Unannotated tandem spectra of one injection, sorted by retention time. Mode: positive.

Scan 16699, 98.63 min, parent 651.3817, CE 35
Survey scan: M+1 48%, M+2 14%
190.910	18
234.874	21
235.978	8
271.061	98
278.913	19
308.936	8
310.116	8
410.922	12
411.987	7
453.091	100
454.210	81
519.092	61
615.007	7
615.956	16

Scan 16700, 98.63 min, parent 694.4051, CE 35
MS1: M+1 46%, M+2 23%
221.162	4
235.082	22
265.036	4
279.079	10
309.052	10
322.976	12
367.098	5
455.091	10
496.517	7
497.121	100
658.774	13
663.312	6

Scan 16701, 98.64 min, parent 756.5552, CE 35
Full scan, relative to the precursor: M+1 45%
449.279	39
480.112	36
480.866	35
496.180	37
497.591	56
501.543	44
505.067	37
506.299	37
574.623	33
575.362	53
617.287	56
646.677	34
715.362	100
740.418	54

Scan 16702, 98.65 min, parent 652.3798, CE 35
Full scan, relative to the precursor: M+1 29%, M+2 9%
190.999	26
235.013	21
271.086	51
272.166	46
279.040	15
310.953	12
411.114	16
412.201	11
453.112	100
454.220	57
455.171	67
520.250	43
616.129	17
617.001	26

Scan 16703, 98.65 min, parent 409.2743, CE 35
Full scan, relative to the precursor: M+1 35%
169.111	12
173.059	14
175.200	10
207.053	11
211.130	14
221.191	21
229.146	13
263.179	14
287.114	24
300.259	12
353.342	13
373.141	11
390.319	25
391.297	100

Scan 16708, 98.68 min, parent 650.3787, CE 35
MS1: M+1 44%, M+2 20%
191.030	22
234.890	28
237.083	14
271.100	42
272.178	40
279.067	14
311.089	12
411.025	11
453.048	100
454.105	59
455.105	93
520.182	52
616.334	13
617.081	28

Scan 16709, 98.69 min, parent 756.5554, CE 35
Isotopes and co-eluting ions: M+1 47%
280.950	30
384.423	57
496.368	40
497.450	62
498.129	48
501.422	100
502.497	79
506.315	47
557.422	40
596.597	34
655.519	35
696.626	32
715.453	35
740.683	34

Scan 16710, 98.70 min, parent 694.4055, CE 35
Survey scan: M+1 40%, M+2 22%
221.125	6
234.940	23
264.991	6
278.977	12
309.105	14
322.886	13
365.166	4
366.961	6
455.005	12
497.111	100
658.767	12
663.429	20
676.535	5

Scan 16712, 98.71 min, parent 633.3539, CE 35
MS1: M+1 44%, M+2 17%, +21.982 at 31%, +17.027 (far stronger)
194.928	13
212.792	23
236.238	14
311.098	15
371.692	13
445.055	15
447.191	13
461.067	13
485.220	23
517.600	15
545.671	17
587.605	14
597.693	16
615.521	100

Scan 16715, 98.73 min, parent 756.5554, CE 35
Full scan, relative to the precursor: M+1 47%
479.353	67
480.302	36
496.425	34
497.255	24
501.674	46
502.476	61
506.284	33
594.580	24
597.473	28
697.367	34
698.602	37
701.422	30
715.672	77
740.633	100

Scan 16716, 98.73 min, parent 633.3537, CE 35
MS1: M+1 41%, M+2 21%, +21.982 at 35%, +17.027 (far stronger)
381.945	20
395.397	23
420.866	20
473.316	29
531.333	35
541.260	20
570.143	20
573.568	44
579.660	26
587.447	34
589.394	23
597.603	78
614.925	100
615.737	46

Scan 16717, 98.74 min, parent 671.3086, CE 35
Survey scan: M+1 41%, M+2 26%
188.218	11
287.215	11
351.350	16
419.677	11
431.273	11
457.525	17
511.437	11
558.283	12
593.527	13
610.647	16
613.303	25
626.785	32
652.614	100
653.351	64

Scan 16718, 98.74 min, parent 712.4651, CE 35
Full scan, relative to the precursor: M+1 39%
254.942	15
455.214	8
475.419	9
515.423	100
524.403	13
532.983	15
577.769	11
600.519	66
635.966	9
640.947	8
676.348	25
677.424	16
694.251	13
695.435	11

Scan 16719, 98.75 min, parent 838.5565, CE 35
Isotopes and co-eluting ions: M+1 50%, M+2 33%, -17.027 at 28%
313.330	100
330.981	5
337.321	35
467.173	4
491.031	6
541.349	69
565.320	45
575.457	78
577.393	12
593.459	12
659.324	4
767.410	5
803.406	31
821.115	11

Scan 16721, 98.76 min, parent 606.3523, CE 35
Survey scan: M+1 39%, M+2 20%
191.015	19
221.078	5
234.987	7
264.980	7
278.896	9
309.031	10
323.051	6
353.047	3
367.015	11
409.073	100
570.129	4
570.905	19

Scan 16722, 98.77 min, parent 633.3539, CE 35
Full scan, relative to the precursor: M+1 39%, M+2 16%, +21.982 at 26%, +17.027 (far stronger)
284.019	19
303.363	20
313.313	19
365.343	25
375.331	26
383.000	24
387.188	38
475.395	28
501.075	33
559.263	18
574.072	22
575.307	27
614.556	23
615.736	100

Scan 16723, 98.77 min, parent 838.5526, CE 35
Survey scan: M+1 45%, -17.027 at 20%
313.225	100
337.303	36
339.267	5
467.140	11
539.568	9
540.594	6
541.321	71
565.358	40
574.901	12
575.538	60
577.536	9
593.420	9
785.394	6
803.451	22

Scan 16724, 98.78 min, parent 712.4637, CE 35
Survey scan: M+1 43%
335.303	7
502.704	5
515.490	100
533.367	27
578.500	7
599.506	39
600.619	36
637.691	5
647.589	6
652.483	4
653.351	10
654.033	4
677.076	27
694.277	18

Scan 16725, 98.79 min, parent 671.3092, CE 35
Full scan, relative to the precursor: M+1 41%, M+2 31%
211.070	29
293.058	29
367.314	25
425.326	21
447.670	25
473.206	25
585.087	48
610.485	22
613.227	41
613.985	24
635.052	47
652.399	78
653.503	100
654.766	29

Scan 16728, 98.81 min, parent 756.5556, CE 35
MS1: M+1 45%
410.391	16
478.416	75
496.364	90
499.411	14
500.423	100
505.414	26
518.422	32
566.531	18
573.761	39
625.305	20
655.579	22
723.560	29
737.442	24
738.625	45

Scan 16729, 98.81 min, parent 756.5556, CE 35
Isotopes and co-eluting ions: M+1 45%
478.365	72
496.379	100
497.163	16
500.368	82
501.467	9
518.240	12
573.509	29
583.523	7
634.638	13
654.497	10
659.594	8
669.614	10
738.587	10
739.503	14

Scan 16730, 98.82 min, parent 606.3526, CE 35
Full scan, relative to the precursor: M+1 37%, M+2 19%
191.090	22
221.145	3
234.989	9
265.035	10
279.104	11
309.139	11
323.109	4
352.920	5
367.075	10
409.128	100
570.379	10
571.078	17

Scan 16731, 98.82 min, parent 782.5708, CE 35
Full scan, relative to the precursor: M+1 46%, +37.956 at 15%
500.654	38
501.508	18
502.460	86
504.520	21
520.595	30
532.840	36
585.261	23
619.392	18
620.213	100
645.335	24
670.681	25
723.431	21
764.077	19
764.715	29

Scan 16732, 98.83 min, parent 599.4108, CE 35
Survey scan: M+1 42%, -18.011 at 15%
221.169	17
233.210	26
273.124	14
373.372	15
377.325	41
417.417	20
431.252	23
459.262	23
499.594	15
507.346	15
523.306	17
541.443	34
563.319	23
581.446	100

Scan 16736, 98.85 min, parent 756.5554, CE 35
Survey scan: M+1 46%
264.919	4
420.430	4
478.347	19
481.208	7
496.433	30
500.352	100
549.318	6
565.125	9
567.303	5
597.654	4
643.677	24
646.603	13
694.648	6
697.758	5

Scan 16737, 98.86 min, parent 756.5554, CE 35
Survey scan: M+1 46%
435.169	7
478.384	48
479.482	17
496.409	100
497.382	31
500.315	77
501.427	12
518.413	21
573.331	16
574.959	8
595.536	8
644.475	10
697.535	18
699.440	20

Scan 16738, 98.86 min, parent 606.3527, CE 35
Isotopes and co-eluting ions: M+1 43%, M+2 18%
191.051	22
221.154	3
235.044	9
265.072	10
278.928	11
309.048	12
323.110	4
352.859	4
367.105	12
409.070	100
570.113	6
570.879	21

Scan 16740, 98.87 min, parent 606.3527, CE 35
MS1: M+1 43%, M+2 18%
190.941	29
192.023	10
234.848	10
265.013	6
266.048	10
278.951	9
280.103	6
309.069	6
310.066	8
367.021	13
368.134	13
409.024	73
410.114	100
571.917	44

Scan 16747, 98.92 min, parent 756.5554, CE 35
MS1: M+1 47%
478.489	51
496.400	100
497.587	16
500.384	89
501.409	10
518.282	10
557.502	8
573.338	16
574.823	15
697.470	29
701.282	9
725.563	10
726.294	8
738.583	10

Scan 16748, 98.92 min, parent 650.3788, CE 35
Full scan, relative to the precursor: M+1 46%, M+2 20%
190.968	17
221.130	3
235.182	16
265.029	7
278.994	11
309.014	7
323.140	7
367.035	5
411.021	13
452.996	100
614.162	4
614.953	19

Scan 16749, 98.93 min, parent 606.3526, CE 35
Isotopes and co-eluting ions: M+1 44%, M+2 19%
191.022	28
192.047	11
235.064	9
264.917	9
266.060	9
278.980	11
280.084	8
309.057	8
310.063	14
367.030	11
368.166	9
409.107	83
410.066	100
571.806	44

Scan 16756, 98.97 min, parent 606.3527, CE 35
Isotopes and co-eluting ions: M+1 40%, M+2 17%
190.902	29
191.977	11
234.919	10
265.930	11
278.946	12
280.001	8
309.261	10
310.007	9
367.023	10
368.177	12
409.014	70
410.116	100
571.153	14
571.944	29

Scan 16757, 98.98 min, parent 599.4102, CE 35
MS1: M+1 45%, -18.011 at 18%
209.219	19
221.113	12
247.188	12
261.142	10
377.349	32
379.373	10
417.349	21
431.274	17
459.473	15
499.487	13
541.410	35
557.432	25
563.488	14
581.437	100

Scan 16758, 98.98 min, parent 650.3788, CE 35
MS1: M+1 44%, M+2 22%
191.061	16
221.159	5
235.080	21
265.156	5
278.943	14
308.967	8
323.053	6
367.046	5
411.014	13
453.047	100
614.878	20

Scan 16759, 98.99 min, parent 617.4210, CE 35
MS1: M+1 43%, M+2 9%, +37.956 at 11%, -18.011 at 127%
283.026	11
297.311	7
355.412	10
363.252	7
448.512	8
480.276	7
525.554	12
529.508	12
543.453	8
557.452	9
559.359	28
581.437	17
592.586	9
599.401	100

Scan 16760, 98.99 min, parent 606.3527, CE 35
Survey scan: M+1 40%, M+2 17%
190.964	22
267.129	9
278.909	11
311.160	12
354.086	11
367.010	17
368.223	11
369.211	13
409.050	100
409.993	47
411.049	73
548.342	10
572.527	26
573.170	18

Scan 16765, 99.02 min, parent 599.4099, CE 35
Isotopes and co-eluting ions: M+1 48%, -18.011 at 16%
233.257	13
247.222	15
261.075	15
365.419	17
377.279	40
379.161	18
391.356	14
417.335	24
431.387	47
515.499	19
541.372	47
557.484	35
563.516	23
581.441	100

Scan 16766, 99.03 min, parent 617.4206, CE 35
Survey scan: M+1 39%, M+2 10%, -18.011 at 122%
281.192	7
385.126	8
388.786	6
397.349	11
428.228	9
431.431	7
443.320	7
487.172	9
525.426	12
556.944	6
559.471	13
581.691	8
598.707	11
599.543	100

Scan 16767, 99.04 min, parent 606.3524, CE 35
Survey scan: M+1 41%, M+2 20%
191.007	28
192.070	14
193.028	12
266.938	8
278.847	22
311.148	8
325.000	8
367.080	17
409.038	100
410.170	53
411.215	59
548.448	14
552.576	8
572.963	43

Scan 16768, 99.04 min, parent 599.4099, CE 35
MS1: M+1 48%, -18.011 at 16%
192.202	16
261.164	17
359.395	14
364.356	16
365.256	14
373.351	14
374.210	12
378.280	19
419.232	13
460.242	23
542.386	55
558.505	31
564.456	29
582.467	100

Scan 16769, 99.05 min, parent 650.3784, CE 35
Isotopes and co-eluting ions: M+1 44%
190.990	22
234.922	25
265.000	10
278.888	14
309.121	11
322.940	6
352.851	7
367.020	7
411.082	19
452.522	19
453.174	100
614.223	9
614.919	19
632.658	8

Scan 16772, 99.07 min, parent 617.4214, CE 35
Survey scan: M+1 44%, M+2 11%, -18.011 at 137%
211.226	7
235.160	8
332.236	11
349.275	8
418.662	8
443.422	11
457.392	8
543.522	8
557.479	11
559.335	15
573.269	12
581.355	13
598.845	27
599.497	100

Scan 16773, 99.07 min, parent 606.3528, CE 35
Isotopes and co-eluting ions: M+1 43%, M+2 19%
190.932	20
193.060	11
234.890	12
266.041	10
267.076	17
279.834	11
311.101	14
323.147	9
369.175	14
409.008	100
410.099	70
411.185	72
572.759	63
590.894	12

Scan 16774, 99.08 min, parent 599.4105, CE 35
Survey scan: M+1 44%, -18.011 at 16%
275.144	14
364.189	11
365.362	23
366.390	19
374.461	15
378.214	33
418.375	17
431.249	22
432.529	26
502.565	12
506.449	11
542.499	48
558.488	25
582.564	100

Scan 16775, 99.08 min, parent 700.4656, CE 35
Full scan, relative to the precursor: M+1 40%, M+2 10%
309.247	4
355.169	4
370.921	8
429.126	5
445.135	7
485.433	7
503.478	100
629.455	6
646.753	9
647.471	71
664.713	10
665.451	9

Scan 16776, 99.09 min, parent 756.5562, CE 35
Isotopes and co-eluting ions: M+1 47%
280.871	18
295.181	19
496.398	93
497.554	29
501.417	100
502.449	65
508.446	22
617.371	28
698.544	43
715.441	71
726.365	19
727.409	17
728.967	19
739.647	32

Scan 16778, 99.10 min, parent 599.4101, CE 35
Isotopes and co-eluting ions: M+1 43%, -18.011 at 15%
191.091	11
221.133	12
233.187	15
250.270	14
321.370	14
368.232	13
377.357	12
414.508	11
431.796	13
460.475	16
500.174	14
542.317	44
558.393	31
582.535	100

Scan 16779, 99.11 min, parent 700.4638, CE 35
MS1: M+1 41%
281.113	3
355.143	3
371.003	8
413.362	5
444.997	6
503.343	100
601.395	4
629.165	4
646.898	8
647.518	55
665.263	17
682.364	3

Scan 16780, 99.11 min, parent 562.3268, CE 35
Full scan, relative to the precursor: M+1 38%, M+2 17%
191.048	5
235.058	6
265.049	11
309.105	10
352.859	4
365.053	100
526.064	3
526.813	31

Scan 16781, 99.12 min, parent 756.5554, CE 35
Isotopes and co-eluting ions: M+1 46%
493.465	37
496.266	100
497.371	36
498.423	23
500.301	32
501.383	77
502.409	70
565.137	23
578.147	21
673.187	32
698.265	37
715.418	74
725.944	21
740.839	34

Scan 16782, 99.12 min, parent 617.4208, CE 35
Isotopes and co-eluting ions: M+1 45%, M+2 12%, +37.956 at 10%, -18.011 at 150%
195.064	31
237.147	22
281.170	26
347.228	18
383.472	18
416.378	20
427.437	18
431.453	64
480.538	18
500.295	22
544.396	43
560.326	39
599.421	29
600.366	100

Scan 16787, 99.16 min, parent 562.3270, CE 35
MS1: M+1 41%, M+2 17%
191.077	5
235.086	8
265.084	14
309.066	10
352.920	4
365.056	100
525.930	3
526.804	31

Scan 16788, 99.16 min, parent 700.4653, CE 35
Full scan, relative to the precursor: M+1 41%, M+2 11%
355.091	3
371.152	5
485.428	5
503.470	100
629.200	4
647.411	65
664.623	7
665.390	12
682.017	3

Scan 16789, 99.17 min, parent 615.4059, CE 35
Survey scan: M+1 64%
233.236	4
247.229	3
261.295	5
298.965	4
353.260	4
363.246	6
377.310	6
389.419	7
391.261	3
429.235	17
539.496	4
557.364	23
587.718	3
597.403	100

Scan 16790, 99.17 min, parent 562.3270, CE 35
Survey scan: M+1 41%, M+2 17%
234.936	6
264.980	10
309.031	8
352.910	4
365.105	100
366.131	10
526.062	5
526.835	35
528.020	5
544.591	4

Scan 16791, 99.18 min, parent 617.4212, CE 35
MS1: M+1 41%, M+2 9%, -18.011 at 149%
192.050	15
213.133	18
247.224	17
317.075	19
330.190	16
412.767	19
430.487	26
445.958	15
455.369	16
469.072	20
560.674	23
589.281	23
600.452	100
601.479	25

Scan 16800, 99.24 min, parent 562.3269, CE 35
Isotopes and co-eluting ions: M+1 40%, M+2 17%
191.075	5
235.061	7
265.059	13
309.100	11
352.868	4
365.039	100
526.137	7
526.883	29

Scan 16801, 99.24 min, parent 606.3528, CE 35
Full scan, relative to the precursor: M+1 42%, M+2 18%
191.034	25
221.166	4
234.952	12
265.077	12
279.095	10
309.226	9
322.953	5
353.144	3
367.083	15
409.220	100
570.878	27

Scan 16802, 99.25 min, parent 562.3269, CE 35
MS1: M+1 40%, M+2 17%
191.076	4
234.950	6
265.008	9
309.069	9
352.784	4
365.104	100
366.139	6
526.813	40
544.824	3

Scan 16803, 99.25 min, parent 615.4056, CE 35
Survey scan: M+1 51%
221.049	4
261.181	6
307.361	8
311.302	4
351.253	3
377.245	9
389.284	8
429.390	18
447.361	5
497.449	5
555.621	4
557.502	25
579.433	4
597.367	100

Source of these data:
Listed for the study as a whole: Petroselinum crispum, blank sample
Mass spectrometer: LTQ-FT (Thermo Fisher Scientific)
Sample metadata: organism: Petroselinum crispum; cultivar: Paramount; tissue: shoot
Dataset: LC-MS analysis of parsley
